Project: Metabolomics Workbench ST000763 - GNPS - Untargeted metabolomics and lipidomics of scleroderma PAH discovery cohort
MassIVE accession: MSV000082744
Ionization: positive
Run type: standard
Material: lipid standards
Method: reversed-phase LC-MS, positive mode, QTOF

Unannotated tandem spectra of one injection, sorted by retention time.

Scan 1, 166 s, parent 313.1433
74.100 (4.6)
91.052 (47.4)
91.062 (7.7)
149.026 (100.0)
205.082 (21.2)
270.902 (17.7)
313.148 (87.9)

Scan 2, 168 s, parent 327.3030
80.976 (13.2)
98.984 (100.0)
100.113 (20.3)
151.059 (12.6)
152.066 (34.3)
174.991 (59.4)
215.026 (42.2)
228.093 (23.2)
229.095 (14.4)
233.033 (11.2)
233.040 (17.9)
251.002 (54.5)
251.051 (54.5)
327.304 (15.9)

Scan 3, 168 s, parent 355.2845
83.091 (4.2)
91.055 (1.5)
165.066 (2.0)
165.078 (4.0)
166.081 (2.0)
190.910 (7.2)
229.047 (19.6)
355.281 (100.0)

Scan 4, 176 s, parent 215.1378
54.942 (5.3)
55.948 (2.3)
69.963 (14.1)
71.942 (13.7)
112.926 (8.3)
113.952 (100.0)
131.962 (15.2)
141.957 (4.3)
154.932 (8.1)
154.978 (84.3)
173.131 (6.2)
173.970 (3.5)
174.008 (10.3)
198.077 (2.5)

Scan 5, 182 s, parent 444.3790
59.063 (21.8)
59.071 (3.5)
100.115 (13.0)
310.213 (16.2)
315.174 (10.9)
323.956 (8.3)
399.244 (24.5)
409.251 (12.4)
444.374 (100.0)

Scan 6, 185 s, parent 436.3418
100.112 (14.1)
149.023 (43.4)
271.981 (52.5)
309.213 (9.9)
315.953 (10.0)
329.907 (10.2)
351.323 (14.0)
353.214 (14.1)
367.285 (25.1)
374.290 (18.1)
391.269 (14.8)
391.289 (100.0)
401.234 (15.0)
401.329 (73.1)

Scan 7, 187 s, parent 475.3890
59.062 (30.8)
100.111 (2.0)
256.959 (1.6)
363.175 (19.5)
419.223 (8.2)
434.197 (6.2)
434.211 (10.9)
475.391 (100.0)

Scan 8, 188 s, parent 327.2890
57.072 (3.9)
71.090 (1.2)
80.975 (2.0)
98.983 (26.4)
100.115 (4.4)
151.055 (2.7)
153.065 (5.4)
174.991 (17.1)
215.028 (7.5)
228.098 (4.4)
250.983 (3.5)
251.004 (10.8)
251.051 (9.3)
327.290 (100.0)

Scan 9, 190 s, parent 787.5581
309.209 (27.9)
383.246 (5.4)
383.261 (2.3)
401.259 (6.8)
443.267 (94.2)
635.489 (2.9)
653.495 (5.5)
653.523 (3.3)
727.542 (35.6)
787.561 (100.0)

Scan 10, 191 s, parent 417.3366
59.060 (3.0)
123.121 (4.3)
219.138 (10.1)
233.155 (3.0)
287.204 (13.2)
335.132 (34.7)
353.326 (51.1)
355.326 (7.3)
381.311 (25.6)
399.323 (100.0)
400.246 (23.3)
417.332 (7.9)

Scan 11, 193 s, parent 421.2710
113.002 (36.5)
169.026 (100.0)
198.959 (20.0)
240.985 (8.3)
256.965 (31.3)
256.999 (58.8)
300.991 (19.0)
326.038 (12.8)
338.956 (16.3)
361.048 (30.3)
421.269 (57.1)

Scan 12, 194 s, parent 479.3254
59.065 (25.9)
88.080 (4.1)
88.115 (10.7)
479.327 (100.0)

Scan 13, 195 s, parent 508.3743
88.076 (10.4)
88.113 (37.3)
421.270 (2.0)
508.372 (100.0)

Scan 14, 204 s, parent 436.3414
71.088 (2.4)
113.134 (2.0)
149.022 (66.1)
167.033 (10.9)
167.041 (3.7)
213.936 (4.2)
256.967 (6.2)
271.976 (28.6)
279.159 (10.1)
332.031 (5.3)
376.027 (5.6)
391.286 (100.0)
436.338 (84.0)

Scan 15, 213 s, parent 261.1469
98.976 (100.0)
99.979 (22.7)
140.001 (27.5)
141.005 (21.8)
158.929 (5.5)
158.998 (25.2)
159.035 (22.5)
160.002 (17.8)
160.037 (10.3)
160.043 (6.2)
201.010 (4.6)
201.026 (11.5)
201.061 (8.4)
201.100 (6.1)

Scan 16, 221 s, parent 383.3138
112.925 (41.7)
130.931 (88.4)
172.977 (100.0)
174.920 (40.9)
216.966 (70.0)
218.910 (40.4)
218.950 (52.8)
257.002 (62.9)
260.954 (28.8)
262.952 (27.0)
278.968 (65.5)
322.973 (51.3)
322.992 (66.2)
339.011 (52.5)

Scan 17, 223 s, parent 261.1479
98.975 (100.0)
99.979 (13.3)
139.018 (3.8)
140.001 (29.0)
141.003 (23.4)
141.039 (5.7)
158.999 (15.4)
159.033 (18.1)
159.998 (11.4)
160.037 (20.9)
200.056 (9.0)
201.026 (6.8)
201.063 (19.6)
242.949 (12.4)

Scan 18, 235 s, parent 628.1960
207.032 (7.5)
223.063 (21.8)
241.071 (2.7)
266.999 (26.9)
281.052 (20.7)
297.076 (6.9)
341.017 (20.9)
355.070 (88.7)
371.102 (100.0)
389.122 (3.9)
429.089 (11.9)
445.117 (33.9)
611.166 (2.8)
628.197 (64.9)

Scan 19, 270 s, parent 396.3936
59.063 (82.9)
88.109 (6.6)
100.115 (9.9)
171.923 (1.9)
241.120 (2.2)
255.142 (9.0)
396.396 (100.0)

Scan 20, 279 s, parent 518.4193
100.113 (45.7)
518.421 (100.0)

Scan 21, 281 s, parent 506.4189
88.079 (14.6)
88.116 (43.1)
200.926 (4.2)
377.180 (8.6)
446.271 (3.1)
471.221 (6.4)
489.313 (19.7)
506.425 (100.0)

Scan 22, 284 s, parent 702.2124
207.032 (4.0)
223.063 (11.1)
266.999 (12.7)
281.051 (16.9)
297.081 (7.4)
341.017 (26.3)
355.070 (56.8)
371.101 (47.1)
429.088 (37.5)
445.121 (34.2)
463.132 (2.2)
519.142 (2.9)
667.173 (10.4)
702.211 (100.0)

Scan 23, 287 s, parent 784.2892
55.053 (0.7)
83.087 (2.3)
100.110 (13.5)
556.696 (2.4)
639.794 (5.1)
661.936 (3.9)
781.799 (4.2)
784.287 (100.0)

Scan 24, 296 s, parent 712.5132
88.080 (4.5)
88.115 (11.6)
505.339 (1.1)
625.405 (6.2)
625.426 (1.9)
712.510 (100.0)

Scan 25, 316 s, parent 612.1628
207.031 (15.9)
223.064 (22.8)
266.999 (7.5)
281.052 (100.0)
297.084 (51.4)
299.065 (6.7)
355.068 (81.9)
371.108 (4.6)
373.087 (7.1)
595.137 (22.9)
612.164 (86.5)

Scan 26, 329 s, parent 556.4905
89.059 (3.9)
100.112 (17.8)
133.088 (27.3)
177.111 (5.6)
371.240 (100.0)
556.491 (51.0)

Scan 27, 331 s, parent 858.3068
100.112 (16.7)
427.249 (5.5)
858.307 (100.0)

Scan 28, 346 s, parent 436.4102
100.110 (8.6)
149.023 (92.5)
353.183 (6.4)
391.263 (6.8)
391.288 (100.0)
419.302 (3.5)
419.322 (24.6)

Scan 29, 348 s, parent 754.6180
74.100 (2.7)
100.111 (10.1)
101.105 (1.6)
655.568 (3.0)
754.614 (100.0)

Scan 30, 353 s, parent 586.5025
88.077 (45.5)
88.114 (100.0)

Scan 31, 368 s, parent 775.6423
184.073 (26.0)
717.590 (100.0)
775.643 (14.8)

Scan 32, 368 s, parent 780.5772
119.080 (1.1)
556.481 (1.2)
556.500 (2.1)
681.472 (4.6)
681.513 (13.7)
739.579 (54.0)
739.607 (11.4)
740.581 (4.8)
780.569 (100.0)

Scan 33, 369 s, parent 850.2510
267.002 (6.4)
281.051 (8.9)
297.080 (4.7)
341.017 (15.9)
355.071 (40.0)
371.100 (28.9)
429.086 (12.1)
445.116 (6.1)
445.133 (5.5)
503.101 (2.9)
519.129 (3.1)
815.192 (3.4)
815.228 (10.9)
850.255 (100.0)

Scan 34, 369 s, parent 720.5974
86.094 (0.6)
125.002 (0.7)
184.073 (23.6)
185.077 (12.3)
186.078 (7.7)
187.082 (1.8)
664.522 (0.6)
702.609 (0.6)
717.607 (0.6)
720.601 (100.0)

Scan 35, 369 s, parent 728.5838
184.074 (30.3)
516.523 (4.4)
556.499 (15.4)
556.519 (12.9)
680.502 (46.4)
717.592 (100.0)
717.644 (2.3)
718.598 (2.3)
728.582 (66.5)

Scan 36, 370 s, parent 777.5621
184.072 (18.9)
185.078 (6.4)
556.517 (2.3)
680.473 (2.1)
696.468 (2.0)
718.598 (28.1)
719.599 (100.0)
739.573 (15.5)
747.551 (8.8)
755.543 (3.0)
777.559 (18.2)

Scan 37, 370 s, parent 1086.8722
184.074 (14.3)
556.498 (6.9)
680.508 (4.0)
681.490 (4.0)
717.591 (100.0)
739.575 (68.7)
740.595 (4.1)
1086.875 (83.6)

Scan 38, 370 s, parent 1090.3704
541.531 (4.4)
556.501 (5.9)
680.483 (9.8)
680.508 (9.3)
723.596 (20.0)
723.610 (4.5)
739.569 (100.0)
740.537 (8.6)
740.582 (41.3)
740.609 (9.7)
1090.379 (86.5)

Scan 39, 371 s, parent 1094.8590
516.515 (1.5)
534.538 (1.9)
736.565 (12.8)
739.586 (2.8)
1094.855 (100.0)

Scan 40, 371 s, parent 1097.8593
556.514 (7.4)
680.492 (17.3)
680.520 (8.7)
739.571 (100.0)
740.547 (4.8)
1097.868 (43.3)

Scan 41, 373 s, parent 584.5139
83.090 (3.2)
100.113 (82.8)
194.092 (4.9)
225.001 (12.2)
235.034 (21.4)
237.048 (5.4)
253.047 (5.6)
497.262 (5.2)
507.323 (38.1)
507.345 (32.8)
549.390 (5.5)
549.410 (5.5)
567.388 (8.3)
584.521 (100.0)

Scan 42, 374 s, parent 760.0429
184.072 (14.2)
185.081 (2.3)
253.253 (3.0)
445.199 (4.3)
516.516 (2.1)
534.539 (2.2)
579.533 (74.4)
581.404 (5.2)
715.432 (3.7)
715.463 (3.5)
716.522 (5.8)
716.550 (4.4)
757.614 (1.7)
760.040 (100.0)

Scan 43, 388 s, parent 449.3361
59.063 (53.8)
241.069 (3.0)
257.033 (3.1)
345.002 (1.8)
350.349 (1.8)
449.342 (100.0)

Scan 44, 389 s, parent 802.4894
445.204 (28.2)
463.218 (1.6)
532.236 (33.7)
715.455 (72.2)
749.474 (2.0)
802.492 (100.0)

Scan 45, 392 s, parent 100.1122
53.041 (3.8)
55.058 (100.0)
83.088 (70.3)
100.114 (67.0)

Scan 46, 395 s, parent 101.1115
54.049 (3.2)
55.057 (18.1)
56.061 (34.8)
59.062 (22.3)
60.050 (1.1)
83.085 (3.5)
84.090 (35.8)
101.112 (100.0)

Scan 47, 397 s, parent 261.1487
98.975 (100.0)
140.001 (28.4)
141.007 (17.6)
158.997 (4.3)
159.037 (17.3)
160.035 (8.7)
175.925 (13.6)

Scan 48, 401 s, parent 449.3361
59.063 (38.8)
59.089 (3.8)
224.960 (2.1)
344.987 (6.5)
350.347 (3.9)
366.186 (2.7)
389.016 (2.8)
449.338 (100.0)

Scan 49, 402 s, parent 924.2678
223.059 (2.7)
266.997 (2.5)
281.052 (7.0)
341.019 (9.1)
355.071 (26.3)
371.102 (26.3)
429.090 (21.8)
445.123 (15.9)
503.105 (3.6)
519.136 (2.6)
651.129 (2.9)
889.220 (5.9)
889.248 (7.4)
924.266 (100.0)

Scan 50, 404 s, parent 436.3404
100.109 (6.5)
149.024 (65.7)
213.933 (3.2)
254.157 (3.5)
271.971 (17.9)
376.034 (16.9)
391.286 (100.0)

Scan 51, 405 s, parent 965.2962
59.063 (8.3)
903.437 (3.3)
905.343 (3.3)
905.398 (3.3)
965.286 (100.0)

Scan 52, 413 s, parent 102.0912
58.068 (8.0)
60.048 (100.0)
60.084 (19.5)
72.084 (3.7)
74.099 (7.8)
102.094 (91.9)

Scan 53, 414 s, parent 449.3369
59.062 (41.9)
449.334 (100.0)

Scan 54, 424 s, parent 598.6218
264.269 (25.0)
265.272 (24.0)
282.279 (4.4)
283.284 (3.1)
506.568 (2.1)
517.519 (7.9)
534.525 (8.8)
535.529 (100.0)
552.533 (3.3)
553.540 (33.5)
598.630 (25.3)

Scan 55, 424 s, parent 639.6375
88.114 (22.8)
252.268 (4.0)
264.268 (43.6)
282.280 (5.9)
504.512 (2.5)
516.515 (8.3)
534.524 (100.0)
552.534 (33.6)
639.637 (67.0)

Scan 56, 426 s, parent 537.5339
252.266 (1.2)
264.268 (5.6)
265.273 (8.1)
265.281 (13.9)
266.276 (28.2)
267.272 (2.5)
281.290 (1.9)
281.306 (2.6)
282.279 (12.1)
519.522 (13.9)
537.530 (100.0)

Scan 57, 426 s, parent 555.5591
253.270 (2.6)
264.268 (18.4)
265.273 (30.8)
266.275 (20.5)
267.277 (9.5)
285.299 (2.3)
519.503 (3.4)
519.530 (7.3)
535.521 (4.7)
537.533 (100.0)

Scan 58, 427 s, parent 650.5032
334.207 (2.8)
334.242 (35.4)
394.253 (2.0)
534.519 (17.6)
535.511 (2.3)
542.451 (4.7)
650.504 (100.0)

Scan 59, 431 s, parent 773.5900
184.074 (16.7)
492.359 (2.0)
579.522 (3.7)
579.546 (3.7)
601.503 (3.2)
601.525 (6.5)
725.505 (15.8)
730.429 (2.5)
762.598 (100.0)
763.603 (7.8)
773.595 (20.3)

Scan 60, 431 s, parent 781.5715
184.071 (1.7)
492.342 (34.2)
579.522 (13.4)
581.556 (3.0)
646.445 (1.6)
654.285 (1.6)
781.574 (100.0)
